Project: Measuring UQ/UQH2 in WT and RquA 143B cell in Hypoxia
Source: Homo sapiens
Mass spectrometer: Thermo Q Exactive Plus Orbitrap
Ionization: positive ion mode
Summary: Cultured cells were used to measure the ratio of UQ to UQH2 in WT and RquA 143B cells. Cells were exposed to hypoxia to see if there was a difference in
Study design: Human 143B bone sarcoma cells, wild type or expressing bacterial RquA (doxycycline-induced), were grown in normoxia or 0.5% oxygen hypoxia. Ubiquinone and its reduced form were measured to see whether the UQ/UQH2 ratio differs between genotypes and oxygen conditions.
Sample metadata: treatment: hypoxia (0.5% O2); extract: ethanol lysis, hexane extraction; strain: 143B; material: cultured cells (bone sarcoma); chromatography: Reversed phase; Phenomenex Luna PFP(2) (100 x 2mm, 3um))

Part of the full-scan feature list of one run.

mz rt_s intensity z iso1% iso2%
680.239 279 9.0e4 - - -
663.088 279 8.5e4 1 57 -
681.390 279 8.0e4 - - -
862.640 279 6.2e4 - - -
684.493 279 4.6e4 - - -
648.433 279 4.5e4 - - -
837.569 279 1.6e5 - - -
733.441 279 1.3e5 - - -
739.547 279 1.2e5 - - -
765.545 279 1.1e5 - - -
776.638 279 1.1e5 - - -
665.229 279 6.1e4 - - -
647.426 279 4.7e4 - - -
712.928 279 4.7e4 - - -
725.516 279 4.7e4 - - -
804.584 279 4.7e4 - - -
842.662 279 6.1e4 - - -
826.668 279 4.4e4 - - -
732.937 279 1.7e5 1 58 -
723.515 279 1.1e5 - - -
832.551 279 8.2e4 - - -
704.571 279 5.7e4 - - -
825.651 279 5.6e4 - - -
652.653 279 4.6e4 - - -
691.917 279 4.4e4 - - -
752.954 279 3.8e4 - - -
975.761 279 5.8e4 - - -
663.955 279 5.1e4 - - -
663.757 280 1.5e5 1 48 -
648.429 280 5.2e4 - - -
662.892 280 4.0e4 - - -
791.611 280 6.5e4 - - -
660.668 280 5.5e4 - - -
828.680 280 4.6e4 1 82 -
860.621 280 4.5e4 - - -
815.607 280 1.6e5 - - -
806.404 280 9.9e4 - - -
791.620 280 5.8e4 - - -
842.649 280 4.9e4 - - -
806.571 280 1.6e5 - - -
833.580 280 1.0e5 - - -
799.649 280 9.7e4 - - -
807.405 280 8.8e4 - - -
755.561 280 6.4e4 - - -
849.677 280 4.6e4 - - -
788.902 280 4.3e4 - - -
865.666 280 4.3e4 - - -
600.613 280 1.3e5 1 51 -
611.600 280 1.3e5 - - -
642.662 280 9.3e4 1 45 -
640.642 280 8.8e4 1 60 -
605.606 280 7.4e4 - - -
635.653 280 7.0e4 - - -
704.585 280 6.2e4 - - -
624.605 280 5.2e4 - - -
866.665 280 3.9e4 - - -
861.628 281 6.3e4 - - -
638.622 281 3.7e4 - - -
618.620 281 6.6e4 - - -
753.540 282 4.2e4 - - -
760.205 282 4.0e4 - - -
838.632 282 1.1e5 - - -
603.530 282 6.7e4 - - -
643.526 282 6.9e4 1 60 -
861.647 282 6.0e4 - - -
753.548 282 5.3e4 - - -
606.550 282 4.1e4 - - -
740.555 283 1.5e5 - - -
849.694 283 1.2e5 - - -
842.625 283 7.7e4 1 62 -
652.660 283 8.7e4 - - -
757.552 283 6.8e4 - - -
858.593 283 5.1e4 - - -
831.554 283 4.5e4 - - -
695.575 283 3.8e4 - - -
877.696 283 3.8e4 - - -
870.693 283 1.1e5 - - -
846.642 283 7.2e4 - - -
837.685 283 1.3e5 - - -
605.528 283 7.1e4 - - -
921.743 283 5.1e4 - - -
868.688 283 4.2e4 - - -
728.532 283 9.1e4 - - -
638.561 283 8.6e4 - - -
655.562 283 8.4e4 - - -
684.568 283 5.6e4 - - -
637.554 283 4.2e4 - - -
756.551 283 1.6e5 - - -
803.673 283 1.4e5 - - -
826.708 283 1.1e5 1 61 -
714.536 283 1.1e5 - - -
852.684 283 1.0e5 1 48 31
866.668 283 1.0e5 1 43 -
730.566 283 8.0e4 - - -
656.576 283 7.0e4 - - -
804.565 283 6.9e4 - - -
857.569 283 5.1e4 - - -
654.623 283 5.0e4 - - -
777.651 283 4.6e4 - - -
920.716 283 4.6e4 - - -
805.581 283 4.6e4 - - -
876.675 283 4.0e4 - - -
634.633 283 1.7e5 1 37 -
722.613 283 1.7e5 - - -
666.639 283 9.8e4 1 44 -
844.672 283 9.8e4 - - -
860.624 283 9.6e4 1 68 -
871.698 283 9.4e4 1 48 35
845.679 283 9.3e4 - - -
865.665 283 7.3e4 - - -
672.624 283 6.7e4 - - -
779.573 283 6.7e4 - - -
840.631 283 6.4e4 - - -
894.699 283 4.5e4 - - -
888.653 283 4.3e4 - - -
896.711 283 3.7e4 - - -
755.548 284 1.3e5 - - -
750.629 284 5.7e4 - - -
847.656 284 5.6e4 - - -
653.650 284 4.1e4 - - -
633.485 284 3.9e4 - - -
825.662 284 1.0e5 - - -
890.685 284 7.6e4 - - -
828.690 284 6.8e4 - - -
702.538 284 5.4e4 - - -
725.548 284 4.5e4 - - -
729.535 284 4.2e4 - - -
830.555 284 8.8e4 - - -
658.517 284 6.8e4 1 68 -
694.580 284 4.9e4 - - -
741.558 284 7.4e4 - - -
715.539 284 6.7e4 - - -
837.624 284 1.5e5 - - -
856.576 284 9.4e4 1 54 -
605.546 284 8.7e4 - - -
829.687 284 4.0e4 - - -
635.441 284 7.1e4 1 43 -
686.553 284 4.0e4 - - -
688.626 284 5.6e4 - - -
861.649 285 6.7e4 - - -
865.672 285 5.5e4 - - -
726.451 285 5.2e4 - - -
712.526 285 4.7e4 - - -
608.581 285 6.8e4 - - -
634.645 285 1.4e5 - - -
617.567 285 4.4e4 - - -
658.662 285 3.9e4 - - -
880.688 285 3.8e4 1 68 -
625.472 285 3.7e4 1 42 -
641.648 285 3.7e4 - - -
616.639 285 1.3e5 - - -
699.546 286 7.6e4 1 59 -
652.647 286 4.9e4 - - -
627.489 286 6.1e4 1 55 -
679.586 287 9.4e4 - - -
750.512 287 7.9e4 - - -
731.479 287 4.8e4 - - -
680.581 287 4.3e4 1 42 28
656.592 289 1.5e5 1 58 -
823.617 289 6.6e4 - - -
605.609 289 6.2e4 - - -
791.604 289 5.5e4 - - -
704.552 289 4.5e4 - - -
840.743 289 1.2e5 - - -
861.643 289 5.1e4 - - -
776.623 289 7.6e4 - - -
663.364 289 5.8e4 1 56 -
704.568 289 4.9e4 - - -
862.724 289 1.1e5 - - -
841.743 290 6.8e4 - - -
660.630 290 1.2e5 1 41 -
642.650 290 8.2e4 1 49 -
998.287 290 7.0e4 1 72 -
609.600 291 8.1e4 - - -
658.662 291 5.8e4 - - -
823.635 291 6.7e4 - - -
646.645 292 4.0e4 - - -
644.630 292 3.8e4 - - -
658.644 292 3.9e4 1 58 -
645.543 293 1.4e5 - - -
642.649 293 6.3e4 - - -
857.570 293 4.9e4 - - -
723.508 293 4.8e4 - - -
831.554 293 4.6e4 - - -
729.530 293 4.3e4 - - -
918.691 293 4.0e4 1 58 -
853.680 293 3.8e4 - - -
712.515 293 3.7e4 - - -
757.554 293 6.5e4 - - -
646.538 293 5.5e4 - - -
725.546 293 3.9e4 - - -
862.702 293 1.3e5 - - -
730.561 293 7.5e4 - - -
852.691 293 7.4e4 - - -
640.591 293 5.5e4 - - -
694.570 293 5.3e4 - - -
709.384 293 4.9e4 - - -
607.548 293 4.3e4 - - -
867.666 293 4.2e4 - - -
878.704 293 4.1e4 1 61 -
777.649 293 4.1e4 - - -
873.702 293 3.8e4 - - -
711.396 293 3.8e4 - - -
740.555 293 1.7e5 1 53 -
722.615 293 1.4e5 - - -
704.575 293 1.1e5 - - -
714.536 293 1.1e5 - - -
856.577 293 1.0e5 - - -
830.556 293 8.2e4 - - -
861.632 293 7.5e4 - - -
891.708 293 6.8e4 - - -
828.690 293 6.2e4 - - -
840.566 293 5.2e4 - - -
739.537 293 5.0e4 - - -
893.682 293 4.5e4 - - -
731.578 293 4.3e4 - - -
712.530 293 3.8e4 - - -
872.692 293 3.7e4 - - -
846.649 294 7.0e4 1 63 -
865.676 294 5.9e4 - - -
888.652 294 3.8e4 - - -
858.590 294 4.1e4 - - -
823.631 294 1.7e5 - - -
776.633 294 1.7e5 - - -
619.527 294 1.3e5 - - -
791.591 294 1.2e5 - - -
860.610 294 1.0e5 - - -
839.634 294 9.9e4 - - -
844.668 294 8.7e4 - - -
826.666 294 6.1e4 - - -
620.522 294 5.8e4 - - -
750.638 294 5.7e4 - - -
897.714 294 3.7e4 - - -
722.595 294 1.2e5 - - -
715.540 294 5.5e4 - - -
681.416 294 4.0e4 - - -
877.700 294 3.7e4 - - -
728.527 294 9.2e4 - - -
804.566 294 6.5e4 - - -
621.540 294 3.8e4 - - -
673.619 295 6.7e4 - - -
686.584 295 1.5e5 1 52 -
696.626 295 7.6e4 1 59 -
750.548 295 4.6e4 - - -
675.649 295 8.6e4 - - -
657.638 295 7.1e4 - - -
674.644 296 1.7e5 - - -
727.580 296 8.7e4 - - -
656.635 296 1.3e5 - - -
636.630 297 1.5e5 1 48 -
617.631 297 5.3e4 - - -
638.654 297 1.1e5 - - -
658.650 297 6.8e4 - - -
848.663 297 4.6e4 - - -
646.620 298 5.8e4 - - -
861.652 298 5.7e4 - - -
865.685 298 4.6e4 - - -
791.601 298 5.8e4 - - -
601.614 298 5.8e4 - - -
728.535 298 5.0e4 1 49 -
611.609 299 1.1e5 - - -
642.659 299 8.4e4 1 45 -
668.655 299 5.3e4 1 47 -
776.636 299 8.2e4 - - -
844.674 299 4.9e4 - - -
681.484 299 5.5e4 - - -
602.597 300 7.0e4 - - -
608.580 300 4.7e4 - - -
698.562 301 8.4e4 1 63 23
602.609 302 6.2e4 - - -
728.541 302 4.7e4 - - -
673.632 302 5.4e4 - - -
679.574 302 3.9e4 1 37 -
846.669 303 3.7e4 - - -
653.654 303 5.3e4 1 47 -
730.561 303 4.6e4 - - -
776.628 303 8.1e4 - - -
849.692 303 6.5e4 - - -
669.537 303 4.9e4 - - -
605.608 305 1.0e5 - - -
603.522 305 4.9e4 - - -
725.548 305 4.4e4 - - -
685.633 305 4.6e4 - - -
609.582 305 8.1e4 - - -
602.608 305 7.4e4 - - -
617.632 305 4.9e4 - - -
871.693 305 5.5e4 - - -
817.638 305 4.8e4 - - -
647.628 305 4.2e4 - - -
852.690 306 1.6e5 1 65 -
861.658 306 5.7e4 - - -
842.601 306 5.5e4 - - -
844.670 306 5.1e4 - - -
874.666 306 1.1e5 1 65 34
684.628 306 1.0e5 - - -
704.573 306 5.9e4 - - -
846.649 306 4.0e4 - - -
831.550 306 3.9e4 - - -
824.660 306 1.1e5 - - -
646.620 306 8.8e4 - - -
776.635 306 8.5e4 - - -
862.635 306 8.0e4 - - -
751.557 306 6.3e4 - - -
865.679 306 5.4e4 - - -
730.554 306 5.2e4 - - -
608.572 306 5.0e4 - - -
851.677 306 5.0e4 - - -
804.571 306 4.5e4 - - -
606.548 306 4.3e4 1 19 -
857.568 306 3.9e4 - - -
694.568 306 3.7e4 - - -
816.632 306 1.1e5 - - -
791.572 306 8.6e4 - - -
612.026 306 7.1e4 2 63 -
741.556 306 5.7e4 - - -
753.553 306 3.8e4 - - -
660.637 306 4.0e4 - - -
861.642 306 4.9e4 - - -
605.547 307 9.1e4 - - -
617.576 307 7.6e4 - - -
601.613 309 8.9e4 - - -
730.550 309 4.6e4 - - -
600.609 309 1.7e5 - - -
666.688 310 1.1e5 1 50 -
602.608 310 6.4e4 - - -
605.609 310 9.3e4 - - -
606.631 310 7.0e4 - - -
664.660 310 7.1e4 - - -
617.590 311 7.3e4 - - -
617.574 311 6.9e4 - - -
698.642 311 1.1e5 1 56 -
640.643 311 9.2e4 - - -
641.648 312 4.0e4 - - -
727.568 312 1.1e5 - - -
722.510 313 9.7e4 - - -
728.560 313 7.0e4 - - -
730.561 313 4.8e4 - - -
861.652 313 5.1e4 - - -
791.576 313 6.2e4 - - -
844.685 313 4.6e4 - - -
704.564 313 4.9e4 - - -
661.670 314 4.6e4 - - -
726.596 315 8.3e4 - - -
776.625 315 7.8e4 - - -
817.648 315 5.8e4 - - -
753.563 315 5.7e4 - - -
688.602 315 5.2e4 - - -
617.640 315 4.4e4 - - -
890.687 315 4.4e4 - - -
846.666 315 3.7e4 - - -
727.588 315 7.0e4 - - -
704.574 315 5.5e4 - - -
844.673 316 4.5e4 - - -
728.530 316 5.5e4 - - -
730.563 316 4.6e4 - - -
620.636 317 1.0e5 1 47 -
892.696 317 4.1e4 - - -
628.376 317 6.5e4 1 44 -
617.652 317 5.1e4 - - -
846.656 317 3.9e4 - - -
609.643 317 1.4e5 - - -
791.576 317 4.9e4 - - -
730.566 317 4.1e4 - - -
791.575 319 5.1e4 - - -
776.636 319 7.0e4 - - -
791.589 319 4.7e4 - - -
617.633 319 4.8e4 - - -
646.637 319 4.2e4 - - -
871.695 320 5.6e4 - - -
616.632 320 1.4e5 - - -
627.629 320 9.5e4 - - -
730.558 320 5.0e4 - - -
678.675 320 1.0e5 - - -
679.680 321 5.6e4 1 29 -
704.573 321 8.0e4 - - -
698.613 321 3.8e4 1 53 -
617.634 321 5.0e4 - - -
730.569 322 4.0e4 - - -
804.574 323 4.5e4 1 44 -
825.669 323 4.4e4 - - -
776.623 323 8.0e4 - - -
878.704 323 1.2e5 1 67 29
730.560 324 4.5e4 - - -
648.651 324 6.9e4 - - -
844.682 324 4.0e4 - - -
861.652 325 4.9e4 - - -
654.668 325 1.1e5 - - -
638.653 325 4.7e4 - - -
686.647 325 4.0e4 1 53 -
666.676 326 3.8e4 - - -
629.636 326 1.2e5 - - -
776.631 326 8.5e4 - - -
656.656 326 3.8e4 - - -
622.655 327 8.7e4 1 46 -
602.619 327 8.6e4 - - -
790.614 328 1.7e5 - - -
871.704 328 6.0e4 - - -
600.457 328 4.9e4 1 40 -
603.527 328 4.7e4 - - -
887.697 328 4.6e4 - - -
